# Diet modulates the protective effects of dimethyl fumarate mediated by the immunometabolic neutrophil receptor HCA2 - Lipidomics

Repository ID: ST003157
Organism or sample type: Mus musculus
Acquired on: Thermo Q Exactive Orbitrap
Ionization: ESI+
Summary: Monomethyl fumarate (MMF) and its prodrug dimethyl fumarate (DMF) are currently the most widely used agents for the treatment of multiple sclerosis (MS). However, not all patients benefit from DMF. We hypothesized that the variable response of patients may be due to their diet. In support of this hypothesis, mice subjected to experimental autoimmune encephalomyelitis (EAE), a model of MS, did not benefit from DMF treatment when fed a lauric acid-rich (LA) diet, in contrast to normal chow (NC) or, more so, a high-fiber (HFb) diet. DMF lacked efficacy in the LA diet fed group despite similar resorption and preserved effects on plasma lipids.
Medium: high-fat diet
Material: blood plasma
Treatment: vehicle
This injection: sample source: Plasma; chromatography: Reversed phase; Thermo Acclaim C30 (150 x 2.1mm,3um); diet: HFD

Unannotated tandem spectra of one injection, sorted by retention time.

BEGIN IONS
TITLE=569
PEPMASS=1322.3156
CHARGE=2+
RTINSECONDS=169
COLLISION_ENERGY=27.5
483.250 100
542.326 85
484.255 33
1004.241 32
1567.260 30
328.281 28
327.620 23
END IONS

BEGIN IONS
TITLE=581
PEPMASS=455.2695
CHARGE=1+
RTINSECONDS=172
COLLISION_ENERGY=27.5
399.211 100
235.091 85
236.098 75
203.119 48
120.081 30
85.053 22
152.053 18
146.060 15
189.103 13
237.107 8
455.270 7
343.149 6
121.089 6
90.038 5
176.095 5
161.071 5
163.112 5
175.088 4
END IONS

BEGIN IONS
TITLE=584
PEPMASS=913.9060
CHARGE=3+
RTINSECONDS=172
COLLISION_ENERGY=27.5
309.280 100
310.283 16
307.263 7
283.176 7
239.149 6
327.203 5
419.230 5
371.229 5
287.150 4
199.097 4
415.254 4
221.139 4
463.260 3
507.281 3
283.264 3
375.204 3
195.123 3
331.176 3
END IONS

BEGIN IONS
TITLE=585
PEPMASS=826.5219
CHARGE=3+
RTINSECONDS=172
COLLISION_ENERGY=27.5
309.280 100
177.113 27
310.284 23
283.264 13
283.176 9
327.203 9
239.149 8
419.231 7
371.230 6
307.265 6
243.123 6
221.139 5
287.149 4
175.096 4
1187.331 4
195.124 4
1620.551 4
199.097 3
END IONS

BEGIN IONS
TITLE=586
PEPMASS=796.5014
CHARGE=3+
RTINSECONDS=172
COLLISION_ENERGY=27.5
309.279 100
177.113 29
310.283 16
283.177 8
239.149 7
1586.772 6
327.203 6
375.203 5
415.257 5
307.267 5
688.291 5
175.097 4
685.762 4
503.313 4
199.097 4
274.887 4
204.532 3
176.046 2
END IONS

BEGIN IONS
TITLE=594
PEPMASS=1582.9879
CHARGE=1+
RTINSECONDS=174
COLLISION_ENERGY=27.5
518.324 100
459.250 68
533.266 38
146.982 27
592.344 22
1571.335 13
1092.784 11
313.277 10
293.140 10
419.974 9
543.327 8
191.132 7
192.387 6
END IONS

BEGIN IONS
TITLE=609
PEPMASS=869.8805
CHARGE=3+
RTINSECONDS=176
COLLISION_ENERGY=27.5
309.280 100
310.283 15
283.175 9
307.264 8
239.149 5
327.202 5
331.177 5
221.139 5
199.097 4
375.203 4
287.150 4
283.264 4
415.257 4
371.228 3
243.124 3
419.231 3
195.123 3
463.258 3
END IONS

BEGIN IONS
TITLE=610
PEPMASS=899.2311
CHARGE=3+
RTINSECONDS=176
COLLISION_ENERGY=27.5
309.280 100
310.283 17
327.203 6
283.176 6
371.230 5
239.150 5
331.176 4
195.123 4
375.205 4
221.139 3
287.150 3
459.281 3
243.123 3
419.231 3
415.256 3
199.096 2
507.279 2
END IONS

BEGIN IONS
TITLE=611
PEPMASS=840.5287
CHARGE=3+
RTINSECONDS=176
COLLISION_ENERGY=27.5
309.279 100
177.113 21
310.283 16
239.150 7
283.176 6
327.201 5
283.264 5
375.203 4
184.074 4
287.149 4
331.175 4
175.097 4
195.123 4
221.138 4
243.122 3
371.228 3
199.096 2
2066.056 2
END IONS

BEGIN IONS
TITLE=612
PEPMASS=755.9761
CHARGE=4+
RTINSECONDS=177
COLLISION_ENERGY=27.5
309.280 100
310.283 16
283.176 7
327.201 6
371.230 6
503.305 5
283.265 5
239.149 5
331.174 4
2284.947 4
287.151 4
1343.141 4
2275.753 4
1287.427 4
221.139 4
242.947 3
375.204 3
265.252 2
END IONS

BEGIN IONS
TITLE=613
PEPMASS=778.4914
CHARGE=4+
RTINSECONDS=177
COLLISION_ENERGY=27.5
309.279 100
310.283 19
283.176 6
371.229 6
327.203 5
221.139 5
239.150 4
2831.681 4
283.264 4
2573.140 4
463.258 4
1016.024 3
595.349 3
415.252 3
419.229 3
563.435 3
327.471 3
278.407 2
END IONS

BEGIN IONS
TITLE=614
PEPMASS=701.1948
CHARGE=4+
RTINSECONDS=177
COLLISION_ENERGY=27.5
309.280 100
283.264 16
310.284 16
1425.167 14
1889.632 13
518.320 11
552.206 11
584.874 10
487.926 10
388.307 9
200.241 9
END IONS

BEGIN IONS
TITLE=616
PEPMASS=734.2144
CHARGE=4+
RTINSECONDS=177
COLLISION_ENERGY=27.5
309.279 100
310.284 16
283.176 9
283.264 8
327.203 7
1647.036 6
991.376 5
886.098 5
221.140 5
239.149 4
419.229 4
247.244 4
406.158 4
272.316 3
END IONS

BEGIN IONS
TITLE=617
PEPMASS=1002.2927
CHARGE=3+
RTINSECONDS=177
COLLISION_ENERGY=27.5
309.279 100
310.284 16
506.363 8
283.176 7
2337.263 6
2191.284 6
239.150 6
2707.651 5
595.346 5
921.269 5
307.266 4
634.636 4
575.532 4
432.495 4
496.345 4
358.078 4
516.429 4
419.232 4
END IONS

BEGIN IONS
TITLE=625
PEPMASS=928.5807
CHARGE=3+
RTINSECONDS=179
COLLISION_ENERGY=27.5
309.280 100
310.283 15
327.202 5
283.175 5
371.227 4
463.256 4
221.139 3
419.231 3
415.257 3
239.150 3
507.279 2
195.123 2
199.097 2
265.253 2
END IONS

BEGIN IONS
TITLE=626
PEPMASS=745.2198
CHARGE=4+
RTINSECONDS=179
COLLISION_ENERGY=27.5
309.280 100
310.283 16
283.176 7
239.150 6
327.203 5
2587.815 4
283.265 4
1778.320 4
2814.430 3
459.282 3
2718.652 3
415.257 3
1096.758 3
287.151 3
331.174 3
371.231 3
243.123 2
221.140 2
END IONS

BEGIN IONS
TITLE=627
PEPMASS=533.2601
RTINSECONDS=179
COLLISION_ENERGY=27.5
533.267 100
146.983 43
91.953 18
91.948 12
448.262 10
75.095 9
END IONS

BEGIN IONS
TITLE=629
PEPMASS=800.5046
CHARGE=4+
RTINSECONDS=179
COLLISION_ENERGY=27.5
309.280 100
310.282 19
283.175 7
375.205 5
3145.556 5
221.139 4
371.228 4
327.203 4
569.989 4
330.283 4
496.147 3
419.230 3
405.277 3
239.149 3
263.449 3
243.124 3
266.359 3
END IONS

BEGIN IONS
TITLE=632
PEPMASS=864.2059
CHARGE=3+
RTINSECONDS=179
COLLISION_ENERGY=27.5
309.280 100
310.284 16
184.074 11
283.176 7
327.203 6
239.150 5
195.124 5
309.315 5
221.141 4
375.201 4
199.097 4
243.124 3
219.123 3
371.232 3
496.349 3
331.342 3
341.226 2
248.434 2
END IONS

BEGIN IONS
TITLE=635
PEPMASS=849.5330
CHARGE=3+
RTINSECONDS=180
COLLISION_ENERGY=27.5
309.280 100
177.113 17
310.282 12
283.175 9
327.202 6
239.149 5
175.096 5
1571.049 4
287.150 4
243.125 4
199.096 3
331.178 3
375.199 3
195.123 3
307.266 3
225.136 2
181.753 2
283.483 2
END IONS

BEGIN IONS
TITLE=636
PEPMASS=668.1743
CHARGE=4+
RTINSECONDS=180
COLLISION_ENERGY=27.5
309.281 100
307.266 59
2062.477 28
1203.348 24
353.482 24
376.302 21
256.872 17
END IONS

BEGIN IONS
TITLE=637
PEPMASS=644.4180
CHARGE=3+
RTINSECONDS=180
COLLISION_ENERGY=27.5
133.086 100
307.265 49
1046.362 35
961.097 32
878.867 30
979.628 29
777.915 28
177.113 26
380.446 25
309.281 24
162.035 15
END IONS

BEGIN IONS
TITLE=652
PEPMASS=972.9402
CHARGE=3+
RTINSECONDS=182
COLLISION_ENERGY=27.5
309.280 100
310.284 13
283.176 5
239.150 4
327.203 4
2663.827 4
371.229 3
507.282 3
221.138 3
619.780 3
315.074 3
459.277 2
421.430 2
453.799 2
335.293 2
240.846 2
END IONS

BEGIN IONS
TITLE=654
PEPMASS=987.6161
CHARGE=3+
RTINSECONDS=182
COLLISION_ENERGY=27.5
309.280 100
310.284 9
2700.365 7
1694.869 6
1262.893 5
1135.224 5
1696.928 5
724.104 5
419.231 5
1203.673 5
659.659 5
542.323 4
221.139 4
END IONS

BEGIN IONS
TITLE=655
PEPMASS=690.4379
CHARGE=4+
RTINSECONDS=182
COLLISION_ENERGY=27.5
309.279 100
1814.698 21
931.475 19
310.285 17
684.589 14
541.878 14
221.137 13
283.266 13
409.699 12
221.045 11
388.044 11
231.250 10
252.705 10
262.408 10
END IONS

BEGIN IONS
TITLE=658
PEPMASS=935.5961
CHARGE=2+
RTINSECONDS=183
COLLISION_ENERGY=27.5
133.086 100
309.280 64
283.264 61
307.264 46
177.113 30
1711.935 25
698.733 21
1040.460 20
969.248 20
525.440 19
522.594 18
310.283 18
477.436 17
361.586 16
247.492 14
204.586 12
141.478 11
END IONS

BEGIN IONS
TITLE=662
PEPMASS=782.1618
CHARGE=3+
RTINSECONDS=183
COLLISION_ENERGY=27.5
309.279 100
177.113 24
310.284 21
283.264 13
239.149 9
307.265 9
175.097 8
327.202 7
221.140 7
283.177 7
331.176 7
287.150 7
419.230 7
375.203 7
1695.058 6
1086.097 6
459.250 5
751.680 5
END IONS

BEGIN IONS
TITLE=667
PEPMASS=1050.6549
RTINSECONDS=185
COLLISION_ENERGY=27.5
184.074 100
104.107 18
91.949 6
518.330 4
91.954 4
89.060 4
459.253 4
104.085 4
324.385 4
945.634 4
310.301 3
313.782 3
181.086 3
73.993 3
END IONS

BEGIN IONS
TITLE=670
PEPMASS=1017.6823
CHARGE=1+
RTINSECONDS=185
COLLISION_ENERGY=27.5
184.074 100
104.107 22
496.342 16
522.358 5
478.332 4
86.097 4
END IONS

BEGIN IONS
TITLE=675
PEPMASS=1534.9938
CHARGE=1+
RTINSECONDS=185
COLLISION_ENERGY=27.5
518.323 100
459.249 98
544.338 64
485.266 56
146.982 21
510.353 9
1454.851 7
519.327 7
534.875 6
735.384 6
281.010 5
496.338 5
154.168 5
203.486 5
292.002 5
130.080 4
END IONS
